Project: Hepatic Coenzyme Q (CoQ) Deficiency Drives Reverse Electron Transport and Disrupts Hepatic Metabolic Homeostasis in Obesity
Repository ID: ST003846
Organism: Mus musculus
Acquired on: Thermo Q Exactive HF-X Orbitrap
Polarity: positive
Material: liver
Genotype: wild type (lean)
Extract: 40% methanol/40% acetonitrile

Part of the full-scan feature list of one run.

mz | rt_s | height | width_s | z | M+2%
193.131 | 233 | 3.2e4 | 90 | - | -
184.971 | 233 | 3.0e4 | 36 | - | -
349.990 | 233 | 2.6e4 | 8 | - | -
140.032 | 233 | 2.2e4 | 37 | - | -
309.997 | 233 | 2.0e4 | 5 | - | -
217.163 | 233 | 1.8e4 | 50 | - | -
131.962 | 235 | 2.1e5 | 89 | - | -
302.974 | 235 | 1.3e5 | 38 | - | -
181.974 | 235 | 2.2e4 | 40 | - | -
182.026 | 235 | 1.8e4 | 12 | - | -
263.977 | 235 | 1.8e4 | 37 | - | -
220.971 | 236 | 2.2e5 | 41 | - | -
426.988 | 236 | 4.4e4 | 30 | - | -
280.954 | 237 | 3.4e4 | 38 | - | -
386.890 | 237 | 2.1e4 | 28 | - | -
164.991 | 237 | 2.1e4 | 51 | - | -
238.915 | 237 | 2.1e4 | 51 | - | -
141.983 | 237 | 2.0e4 | 89 | - | -
204.940 | 239 | 1.3e5 | 44 | - | -
202.922 | 239 | 1.3e5 | 45 | - | -
212.897 | 239 | 9.1e4 | 89 | - | -
162.929 | 239 | 7.6e4 | 45 | - | -
268.893 | 239 | 7.3e4 | 44 | - | -
296.957 | 239 | 6.0e4 | 36 | - | -
310.904 | 239 | 5.7e4 | 45 | - | -
187.957 | 239 | 4.6e4 | 41 | - | -
284.099 | 239 | 3.0e4 | 7 | - | -
306.081 | 239 | 2.9e4 | 9 | - | -
344.880 | 239 | 2.2e4 | 30 | - | -
178.960 | 239 | 2.1e4 | 41 | - | -
217.047 | 239 | 1.9e4 | 49 | - | -
212.936 | 239 | 1.8e4 | 15 | - | -
233.079 | 240 | 1.5e5 | 90 | 1 | -
244.932 | 240 | 1.0e5 | 44 | - | -
144.928 | 240 | 5.7e4 | 51 | - | -
326.935 | 240 | 3.9e4 | 44 | - | -
152.057 | 240 | 2.9e4 | 8 | - | -
380.956 | 240 | 2.5e4 | 21 | - | -
200.005 | 240 | 2.5e4 | 37 | - | -
278.908 | 240 | 2.4e4 | 27 | - | -
250.949 | 240 | 2.3e4 | 45 | - | -
137.984 | 240 | 2.1e4 | 90 | - | -
278.955 | 240 | 2.0e4 | 36 | - | -
308.886 | 240 | 2.0e4 | 43 | - | -
318.900 | 240 | 1.8e4 | 23 | - | -
280.926 | 240 | 1.8e4 | 36 | - | -
226.988 | 241 | 5.2e4 | 40 | - | -
236.916 | 241 | 4.6e4 | 89 | - | -
304.970 | 241 | 2.6e4 | 31 | - | -
198.951 | 241 | 2.4e4 | 37 | - | -
281.952 | 241 | 2.2e4 | 37 | - | -
365.157 | 243 | 4.3e4 | 87 | - | -
231.080 | 243 | 3.7e4 | 6 | - | -
155.010 | 243 | 2.5e4 | 5 | - | -
182.026 | 243 | 2.2e4 | 14 | - | -
307.161 | 243 | 2.1e4 | 40 | - | -
269.021 | 244 | 1.2e5 | 11 | 1 | 40
166.072 | 244 | 9.0e4 | 9 | - | -
204.028 | 244 | 6.6e4 | 8 | - | -
248.081 | 244 | 3.5e4 | 9 | - | -
276.013 | 244 | 3.4e4 | 11 | - | -
210.041 | 244 | 3.2e4 | 9 | - | -
286.047 | 244 | 3.1e4 | 9 | - | -
322.022 | 244 | 2.8e4 | 9 | - | -
282.030 | 244 | 2.8e4 | 13 | - | -
163.075 | 244 | 2.7e4 | 194 | - | -
381.977 | 244 | 2.7e4 | 12 | - | -
416.058 | 244 | 2.5e4 | 8 | - | -
288.045 | 244 | 2.4e4 | 7 | - | -
387.994 | 244 | 1.9e4 | 15 | - | -
202.119 | 245 | 1.8e5 | 12 | 1 | -
230.070 | 245 | 1.4e5 | 9 | - | -
252.052 | 245 | 1.1e5 | 9 | - | -
334.055 | 245 | 9.4e4 | 11 | - | -
216.058 | 245 | 9.1e4 | 11 | - | -
292.044 | 245 | 6.7e4 | 9 | - | -
258.069 | 245 | 6.6e4 | 9 | - | -
252.102 | 245 | 5.7e4 | 11 | - | -
271.096 | 245 | 5.0e4 | 9 | - | -
270.062 | 245 | 4.9e4 | 9 | - | -
316.006 | 245 | 4.7e4 | 12 | - | -
139.050 | 245 | 4.6e4 | 5 | - | -
248.043 | 245 | 4.5e4 | 11 | - | -
251.068 | 245 | 3.4e4 | 11 | - | -
171.993 | 245 | 3.3e4 | 75 | - | -
374.047 | 245 | 3.1e4 | 11 | - | -
171.113 | 245 | 2.9e4 | 12 | - | -
255.035 | 245 | 2.5e4 | 7 | - | -
363.118 | 245 | 1.9e4 | 7 | - | -
147.984 | 247 | 1.9e5 | 74 | - | -
116.107 | 247 | 8.1e4 | 17 | - | -
293.078 | 247 | 5.4e4 | 11 | - | -
253.037 | 247 | 4.7e4 | 11 | - | -
358.016 | 247 | 3.8e4 | 9 | - | -
162.014 | 247 | 2.8e4 | 5 | - | -
250.034 | 247 | 2.7e4 | 9 | - | -
253.239 | 247 | 1.9e4 | 72 | - | -
162.969 | 247 | 1.8e4 | 46 | - | -
145.979 | 248 | 7.4e4 | 88 | - | -
194.886 | 248 | 4.2e4 | 89 | - | -
